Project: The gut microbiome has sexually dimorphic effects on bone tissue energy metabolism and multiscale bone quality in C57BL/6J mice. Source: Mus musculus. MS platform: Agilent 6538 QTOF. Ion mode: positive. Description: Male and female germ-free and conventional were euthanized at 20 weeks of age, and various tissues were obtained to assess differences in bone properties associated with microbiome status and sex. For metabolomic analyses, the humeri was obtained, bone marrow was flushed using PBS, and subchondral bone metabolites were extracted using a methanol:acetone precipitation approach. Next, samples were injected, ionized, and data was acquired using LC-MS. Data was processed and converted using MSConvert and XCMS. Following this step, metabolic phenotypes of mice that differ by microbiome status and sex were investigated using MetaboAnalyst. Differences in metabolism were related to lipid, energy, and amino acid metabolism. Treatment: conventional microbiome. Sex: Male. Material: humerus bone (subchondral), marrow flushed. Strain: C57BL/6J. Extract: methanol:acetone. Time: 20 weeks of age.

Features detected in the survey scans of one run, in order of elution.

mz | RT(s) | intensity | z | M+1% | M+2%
124.287 | 455 | 1.4e3 | - | - | -
149.935 | 457 | 2.7e3 | - | - | -
159.965 | 457 | 2.5e3 | - | - | -
124.245 | 457 | 1.7e3 | - | - | -
140.915 | 458 | 3.1e3 | - | - | -
318.871 | 458 | 1.8e3 | - | - | -
182.958 | 458 | 1.8e3 | - | - | -
124.160 | 461 | 2.8e3 | - | - | -
232.886 | 461 | 2.3e3 | - | - | -
114.955 | 462 | 7.0e3 | - | - | -
469.252 | 462 | 6.0e3 | - | - | -
114.914 | 462 | 5.5e3 | - | - | -
220.854 | 462 | 3.5e3 | - | - | -
153.060 | 462 | 3.2e3 | - | - | -
692.378 | 462 | 2.9e3 | - | - | -
222.854 | 462 | 2.0e3 | - | - | -
242.126 | 462 | 1.9e3 | - | - | -
110.970 | 462 | 1.7e3 | - | - | -
204.884 | 464 | 6.0e3 | - | - | -
125.964 | 464 | 2.4e3 | - | - | -
185.058 | 464 | 2.2e3 | - | - | -
305.148 | 464 | 2.0e3 | - | - | -
161.101 | 464 | 1.5e3 | - | - | -
115.960 | 465 | 6.0e3 | - | - | -
212.100 | 465 | 4.2e3 | - | - | -
197.891 | 465 | 3.1e3 | - | - | -
191.072 | 465 | 2.9e3 | - | - | -
125.068 | 465 | 2.1e3 | - | - | -
124.326 | 465 | 1.2e3 | - | - | -
170.087 | 466 | 6.1e3 | - | - | -
111.073 | 466 | 3.1e3 | - | - | -
147.108 | 466 | 2.9e3 | - | - | -
123.054 | 466 | 2.1e3 | - | - | -
124.303 | 466 | 1.3e3 | - | - | -
231.905 | 468 | 4.7e3 | - | - | -
124.191 | 468 | 1.6e3 | - | - | -
156.074 | 469 | 7.3e3 | - | - | -
130.084 | 469 | 5.7e3 | - | - | -
168.111 | 469 | 3.7e3 | - | - | -
285.089 | 469 | 1.8e3 | - | - | -
138.969 | 472 | 1.6e3 | - | - | -
714.394 | 473 | 3.1e3 | - | - | -
128.960 | 473 | 2.3e3 | - | - | -
102.937 | 474 | 3.3e3 | - | - | -
254.965 | 477 | 4.8e3 | - | - | -
113.939 | 477 | 4.0e3 | - | - | -
126.101 | 477 | 3.9e3 | - | - | -
153.064 | 477 | 2.6e3 | - | - | -
426.150 | 477 | 2.6e3 | - | - | -
220.984 | 477 | 1.6e3 | - | - | -
178.884 | 478 | 4.6e3 | - | - | -
136.906 | 478 | 3.5e3 | - | - | -
338.919 | 478 | 3.0e3 | - | - | -
172.861 | 478 | 2.0e3 | - | - | -
139.121 | 480 | 2.8e3 | - | - | -
104.954 | 480 | 2.1e3 | - | - | -
120.078 | 480 | 1.9e3 | - | - | -
223.030 | 481 | 7.4e3 | - | - | -
117.957 | 481 | 1.7e3 | - | - | -
322.946 | 483 | 3.4e3 | - | - | -
208.986 | 483 | 2.5e3 | - | - | -
339.938 | 483 | 2.0e3 | - | - | -
439.039 | 483 | 1.3e3 | - | - | -
102.923 | 484 | 6.2e3 | - | - | -
198.121 | 484 | 2.1e3 | - | - | -
124.229 | 484 | 1.4e3 | - | - | -
126.961 | 485 | 7.0e3 | - | - | -
305.154 | 485 | 2.7e3 | - | - | -
323.971 | 485 | 1.7e3 | - | - | -
111.965 | 487 | 1.7e3 | - | - | -
132.099 | 487 | 1.7e3 | - | - | -
126.089 | 489 | 2.0e3 | - | - | -
124.191 | 489 | 1.6e3 | - | - | -
220.932 | 491 | 2.1e3 | - | - | -
131.959 | 491 | 1.6e3 | - | - | -
124.334 | 491 | 1.2e3 | - | - | -
109.987 | 492 | 2.7e3 | - | - | -
100.939 | 492 | 2.1e3 | - | - | -
257.242 | 492 | 1.9e3 | - | - | -
144.923 | 492 | 1.6e3 | - | - | -
120.968 | 493 | 6.3e3 | - | - | -
124.986 | 493 | 2.2e3 | - | - | -
532.170 | 493 | 2.0e3 | - | - | -
121.964 | 493 | 1.7e3 | - | - | -
318.871 | 493 | 1.3e3 | - | - | -
182.958 | 493 | 1.3e3 | - | - | -
513.610 | 495 | 4.0e3 | - | - | -
122.141 | 495 | 1.2e3 | - | - | -
232.886 | 496 | 1.8e3 | - | - | -
112.987 | 496 | 1.3e3 | - | - | -
123.962 | 498 | 6.3e3 | - | - | -
128.948 | 498 | 2.3e3 | - | - | -
197.891 | 498 | 2.2e3 | - | - | -
124.183 | 498 | 1.5e3 | - | - | -
158.959 | 498 | 1.3e3 | - | - | -
120.964 | 499 | 6.1e3 | - | - | -
132.075 | 499 | 2.0e3 | - | - | -
124.284 | 499 | 1.1e3 | - | - | -
124.160 | 500 | 2.2e3 | - | - | -
161.106 | 500 | 2.2e3 | - | - | -
152.901 | 500 | 1.9e3 | - | - | -
126.097 | 504 | 2.5e3 | - | - | -
124.210 | 504 | 1.4e3 | - | - | -
115.956 | 506 | 5.3e3 | - | - | -
527.951 | 506 | 4.2e3 | 3 | 74 | -
110.941 | 507 | 4.5e3 | - | - | -
295.188 | 507 | 1.3e3 | - | - | -
166.128 | 508 | 3.7e3 | - | - | -
107.947 | 510 | 7.3e3 | - | - | -
160.982 | 510 | 3.6e3 | - | - | -
123.007 | 510 | 2.4e3 | - | - | -
124.183 | 510 | 1.6e3 | - | - | -
217.097 | 511 | 3.7e3 | - | - | -
220.860 | 511 | 2.8e3 | - | - | -
116.947 | 511 | 2.4e3 | - | - | -
220.854 | 513 | 2.1e3 | - | - | -
111.965 | 513 | 2.0e3 | - | - | -
198.121 | 513 | 1.6e3 | - | - | -
168.111 | 513 | 1.3e3 | - | - | -
1221.978 | 513 | 1.1e3 | - | - | -
132.075 | 514 | 1.8e3 | - | - | -
205.905 | 515 | 3.6e3 | - | - | -
139.100 | 515 | 2.8e3 | - | - | -
158.946 | 515 | 1.8e3 | - | - | -
120.968 | 517 | 5.8e3 | - | - | -
542.627 | 517 | 3.4e3 | - | - | -
124.264 | 517 | 1.3e3 | - | - | -
193.928 | 517 | 1.1e3 | - | - | -
217.103 | 518 | 4.2e3 | - | - | -
138.965 | 518 | 1.5e3 | - | - | -
142.974 | 519 | 4.9e3 | - | - | -
214.136 | 519 | 4.3e3 | - | - | -
159.965 | 519 | 2.3e3 | - | - | -
104.954 | 519 | 1.7e3 | - | - | -
241.877 | 519 | 1.3e3 | - | - | -
125.960 | 521 | 1.9e3 | - | - | -
112.976 | 521 | 1.8e3 | - | - | -
130.155 | 522 | 1.8e3 | - | - | -
161.977 | 522 | 1.6e3 | - | - | -
147.108 | 523 | 1.7e3 | - | - | -
318.871 | 523 | 1.4e3 | - | - | -
557.299 | 525 | 3.9e3 | - | - | -
204.884 | 525 | 3.5e3 | - | - | -
226.948 | 525 | 1.9e3 | - | - | -
108.957 | 526 | 6.1e3 | - | - | -
123.054 | 526 | 2.1e3 | - | - | -
172.861 | 526 | 1.8e3 | - | - | -
124.299 | 526 | 1.1e3 | - | - | -
197.886 | 528 | 1.8e3 | - | - | -
133.072 | 528 | 1.3e3 | - | - | -
134.891 | 529 | 2.2e3 | - | - | -
124.160 | 529 | 2.2e3 | - | - | -
124.338 | 530 | 1.1e3 | - | - | -
117.957 | 532 | 2.0e3 | - | - | -
126.997 | 532 | 1.8e3 | - | - | -
120.078 | 532 | 1.5e3 | - | - | -
124.229 | 532 | 1.4e3 | - | - | -
124.260 | 533 | 1.5e3 | - | - | -
126.965 | 534 | 5.2e3 | - | - | -
213.886 | 534 | 1.6e3 | - | - | -
571.976 | 536 | 3.6e3 | 3 | 93 | -
136.057 | 536 | 3.0e3 | - | - | -
158.959 | 536 | 1.6e3 | - | - | -
132.899 | 536 | 1.5e3 | - | - | -
124.256 | 536 | 1.2e3 | - | - | -
201.883 | 537 | 2.7e3 | - | - | -
215.119 | 537 | 1.4e3 | - | - | -
305.148 | 538 | 2.0e3 | - | - | -
132.063 | 538 | 1.6e3 | - | - | -
124.218 | 538 | 1.3e3 | - | - | -
178.884 | 540 | 2.0e3 | - | - | -
220.854 | 540 | 1.7e3 | - | - | -
289.119 | 540 | 1.6e3 | - | - | -
220.100 | 540 | 1.6e3 | - | - | -
111.943 | 541 | 4.1e3 | - | - | -
172.856 | 541 | 2.3e3 | - | - | -
120.907 | 541 | 1.9e3 | - | - | -
413.261 | 541 | 1.5e3 | - | - | -
102.053 | 541 | 1.5e3 | - | - | -
133.964 | 541 | 1.4e3 | - | - | -
213.881 | 541 | 1.3e3 | - | - | -
318.871 | 543 | 1.3e3 | - | - | -
167.152 | 544 | 1.3e3 | - | - | -
116.973 | 544 | 1.3e3 | - | - | -
324.886 | 544 | 1.1e3 | - | - | -
120.968 | 545 | 5.3e3 | - | - | -
586.649 | 545 | 3.6e3 | - | - | -
1259.933 | 545 | 1.3e3 | - | - | -
130.998 | 547 | 2.5e3 | - | - | -
172.861 | 547 | 2.4e3 | - | - | -
114.088 | 547 | 1.8e3 | - | - | -
241.877 | 548 | 2.2e3 | - | - | -
243.936 | 548 | 9.8e2 | - | - | -
262.918 | 549 | 1.7e3 | - | - | -
111.965 | 549 | 1.5e3 | - | - | -
139.100 | 551 | 2.3e3 | - | - | -
113.939 | 552 | 2.9e3 | - | - | -
254.866 | 552 | 1.2e3 | - | - | -
124.222 | 552 | 1.1e3 | - | - | -
128.960 | 553 | 3.0e3 | - | - | -
152.901 | 553 | 2.3e3 | - | - | -
213.886 | 553 | 1.9e3 | - | - | -
1221.975 | 553 | 1.1e3 | - | - | -
135.919 | 555 | 4.2e3 | - | - | -
342.058 | 555 | 2.7e3 | - | - | -
601.329 | 555 | 2.4e3 | - | - | -
296.062 | 555 | 2.2e3 | - | - | -
175.915 | 555 | 2.1e3 | - | - | -
193.928 | 555 | 1.5e3 | - | - | -
221.015 | 556 | 6.5e3 | - | - | -
111.513 | 556 | 5.1e3 | - | - | -
124.998 | 556 | 4.8e3 | - | - | -
112.987 | 556 | 3.9e3 | - | - | -
100.939 | 556 | 1.9e3 | - | - | -
126.089 | 556 | 1.5e3 | - | - | -
220.932 | 558 | 1.8e3 | - | - | -
124.229 | 558 | 1.1e3 | - | - | -
158.946 | 559 | 1.8e3 | - | - | -
226.948 | 560 | 2.6e3 | - | - | -
305.154 | 560 | 2.0e3 | - | - | -
139.121 | 560 | 2.0e3 | - | - | -
124.163 | 560 | 1.8e3 | - | - | -
197.891 | 560 | 1.7e3 | - | - | -
124.198 | 562 | 1.2e3 | - | - | -
111.943 | 563 | 3.9e3 | - | - | -
226.152 | 563 | 2.1e3 | - | - | -
110.970 | 563 | 1.7e3 | - | - | -
125.960 | 563 | 1.2e3 | - | - | -
141.953 | 564 | 4.5e3 | - | - | -
616.001 | 564 | 3.2e3 | 3 | 66 | -
131.959 | 564 | 1.4e3 | - | - | -
124.183 | 564 | 1.2e3 | - | - | -
122.141 | 564 | 9.4e2 | - | - | -
113.939 | 566 | 2.5e3 | - | - | -
220.927 | 566 | 1.5e3 | - | - | -
124.253 | 566 | 1.3e3 | - | - | -
132.063 | 566 | 1.1e3 | - | - | -
100.928 | 567 | 3.3e3 | - | - | -
132.075 | 567 | 1.5e3 | - | - | -
108.957 | 568 | 5.3e3 | - | - | -
159.965 | 571 | 1.3e3 | - | - | -
124.276 | 571 | 1.0e3 | - | - | -
144.923 | 572 | 2.0e3 | - | - | -
172.861 | 574 | 1.7e3 | - | - | -
160.947 | 574 | 1.4e3 | - | - | -
194.932 | 574 | 1.3e3 | - | - | -
236.851 | 574 | 1.2e3 | - | - | -
170.087 | 574 | 1.0e3 | - | - | -
126.961 | 577 | 4.8e3 | - | - | -
113.935 | 577 | 3.1e3 | - | - | -
245.095 | 577 | 1.5e3 | - | - | -
161.106 | 577 | 1.1e3 | - | - | -
124.160 | 578 | 1.7e3 | - | - | -
288.918 | 579 | 2.0e3 | - | - | -
174.874 | 579 | 2.0e3 | - | - | -
295.188 | 581 | 1.4e3 | - | - | -
115.960 | 582 | 3.8e3 | - | - | -
111.965 | 582 | 1.9e3 | - | - | -
175.915 | 582 | 1.7e3 | - | - | -
130.155 | 582 | 1.5e3 | - | - | -
126.089 | 582 | 1.5e3 | - | - | -
125.964 | 582 | 1.5e3 | - | - | -
126.997 | 583 | 1.7e3 | - | - | -
120.907 | 583 | 1.5e3 | - | - | -
124.229 | 583 | 1.2e3 | - | - | -
126.965 | 585 | 4.6e3 | - | - | -
111.943 | 585 | 3.7e3 | - | - | -
204.889 | 585 | 2.4e3 | - | - | -
134.891 | 586 | 2.9e3 | - | - | -
217.097 | 587 | 4.0e3 | - | - | -
124.272 | 587 | 1.3e3 | - | - | -
110.056 | 587 | 8.6e2 | - | - | -
120.964 | 589 | 4.9e3 | - | - | -
139.104 | 589 | 2.5e3 | - | - | -
106.062 | 589 | 1.6e3 | - | - | -
243.936 | 589 | 1.3e3 | - | - | -
124.287 | 589 | 9.6e2 | - | - | -
126.961 | 590 | 3.7e3 | - | - | -
139.121 | 590 | 2.4e3 | - | - | -
158.946 | 590 | 1.4e3 | - | - | -
272.873 | 590 | 1.3e3 | - | - | -
124.163 | 592 | 1.6e3 | - | - | -
204.884 | 593 | 2.6e3 | - | - | -
110.956 | 593 | 2.1e3 | - | - | -
122.141 | 593 | 9.6e2 | - | - | -
111.940 | 594 | 4.7e3 | - | - | -
193.928 | 594 | 1.5e3 | - | - | -
157.891 | 594 | 1.4e3 | - | - | -
1221.975 | 594 | 1.3e3 | - | - | -
110.970 | 596 | 1.2e3 | - | - | -
124.264 | 596 | 9.4e2 | - | - | -
141.953 | 597 | 3.7e3 | - | - | -
213.881 | 598 | 1.6e3 | - | - | -
241.125 | 598 | 1.2e3 | - | - | -
124.160 | 600 | 1.6e3 | - | - | -
125.960 | 600 | 1.4e3 | - | - | -
226.158 | 600 | 1.4e3 | - | - | -
139.117 | 601 | 1.9e3 | - | - | -
132.099 | 604 | 1.4e3 | - | - | -
126.089 | 604 | 1.3e3 | - | - | -
115.956 | 605 | 4.0e3 | - | - | -
215.119 | 607 | 1.4e3 | - | - | -
114.088 | 607 | 1.4e3 | - | - | -
141.957 | 608 | 4.4e3 | - | - | -
152.901 | 608 | 1.6e3 | - | - | -
353.263 | 609 | 1.6e3 | - | - | -
161.977 | 609 | 1.6e3 | - | - | -
220.932 | 609 | 1.4e3 | - | - | -
523.032 | 611 | 1.9e3 | - | - | -
197.886 | 611 | 1.8e3 | - | - | -
236.851 | 611 | 1.4e3 | - | - | -
243.936 | 612 | 1.4e3 | - | - | -
148.093 | 613 | 1.2e3 | - | - | -
221.874 | 613 | 1.1e3 | - | - | -
124.175 | 613 | 1.1e3 | - | - | -
124.225 | 613 | 1.0e3 | - | - | -
128.948 | 615 | 2.0e3 | - | - | -
285.271 | 615 | 2.0e3 | - | - | -
134.887 | 616 | 2.4e3 | - | - | -
241.882 | 617 | 1.4e3 | - | - | -
194.932 | 617 | 1.4e3 | - | - | -
193.159 | 617 | 1.4e3 | - | - | -
301.134 | 617 | 1.1e3 | - | - | -
111.943 | 619 | 3.3e3 | - | - | -
213.886 | 620 | 2.0e3 | - | - | -
120.078 | 622 | 1.7e3 | - | - | -
282.897 | 622 | 1.1e3 | - | - | -
175.118 | 623 | 1.4e3 | - | - | -
116.106 | 623 | 1.1e3 | - | - | -
324.886 | 624 | 1.1e3 | - | - | -
166.128 | 626 | 2.1e3 | - | - | -
130.155 | 627 | 1.7e3 | - | - | -
124.237 | 627 | 9.9e2 | - | - | -
124.183 | 627 | 9.3e2 | - | - | -
118.907 | 628 | 3.0e3 | - | - | -
220.880 | 630 | 1.5e3 | - | - | -
142.974 | 631 | 3.8e3 | - | - | -
126.961 | 631 | 3.3e3 | - | - | -
126.089 | 631 | 1.5e3 | - | - | -
148.093 | 631 | 1.0e3 | - | - | -
111.940 | 632 | 3.5e3 | - | - | -
130.998 | 632 | 2.2e3 | - | - | -
131.959 | 632 | 1.5e3 | - | - | -
297.164 | 632 | 1.1e3 | - | - | -
220.932 | 634 | 1.9e3 | - | - | -
132.899 | 634 | 1.7e3 | - | - | -
132.075 | 634 | 1.5e3 | - | - | -
193.923 | 634 | 1.3e3 | - | - | -
161.977 | 635 | 1.7e3 | - | - | -
289.119 | 638 | 1.2e3 | - | - | -
110.956 | 638 | 1.2e3 | - | - | -
120.968 | 639 | 3.3e3 | - | - | -
1559.909 | 639 | 1.5e3 | - | - | -
178.889 | 639 | 9.9e2 | - | - | -
126.997 | 641 | 1.7e3 | - | - | -
124.160 | 641 | 1.4e3 | - | - | -
217.103 | 642 | 4.3e3 | - | - | -
437.183 | 642 | 9.7e2 | - | - | -
139.117 | 643 | 1.8e3 | - | - | -
305.154 | 645 | 2.0e3 | - | - | -
140.915 | 645 | 1.7e3 | - | - | -
116.928 | 645 | 1.3e3 | - | - | -
157.886 | 646 | 1.4e3 | - | - | -
226.152 | 646 | 1.3e3 | - | - | -
214.838 | 646 | 1.2e3 | - | - | -
215.119 | 647 | 2.1e3 | - | - | -
126.089 | 647 | 2.0e3 | - | - | -
197.910 | 647 | 1.7e3 | - | - | -
245.095 | 647 | 1.5e3 | - | - | -
137.106 | 650 | 4.4e3 | - | - | -
114.088 | 650 | 1.6e3 | - | - | -
172.856 | 650 | 1.3e3 | - | - | -
240.839 | 650 | 1.1e3 | - | - | -
113.935 | 651 | 2.3e3 | - | - | -
139.100 | 651 | 1.5e3 | - | - | -
305.148 | 651 | 1.4e3 | - | - | -
198.125 | 651 | 1.3e3 | - | - | -
124.163 | 651 | 1.1e3 | - | - | -
301.134 | 651 | 1.1e3 | - | - | -
124.229 | 651 | 9.3e2 | - | - | -
198.121 | 653 | 1.3e3 | - | - | -
193.159 | 653 | 1.1e3 | - | - | -
217.097 | 654 | 3.6e3 | - | - | -
243.936 | 654 | 1.4e3 | - | - | -
174.874 | 654 | 1.2e3 | - | - | -
122.141 | 654 | 8.7e2 | - | - | -
282.902 | 656 | 1.0e3 | - | - | -
110.956 | 657 | 1.7e3 | - | - | -
102.053 | 657 | 1.1e3 | - | - | -
110.941 | 658 | 2.7e3 | - | - | -
162.123 | 658 | 2.0e3 | - | - | -
111.940 | 660 | 3.3e3 | - | - | -
241.877 | 660 | 2.1e3 | - | - | -
152.901 | 660 | 1.6e3 | - | - | -
102.088 | 660 | 1.5e3 | - | - | -
122.080 | 660 | 1.2e3 | - | - | -
100.928 | 661 | 2.1e3 | - | - | -
124.160 | 661 | 1.2e3 | - | - | -
134.891 | 662 | 1.6e3 | - | - | -
193.923 | 662 | 1.3e3 | - | - | -
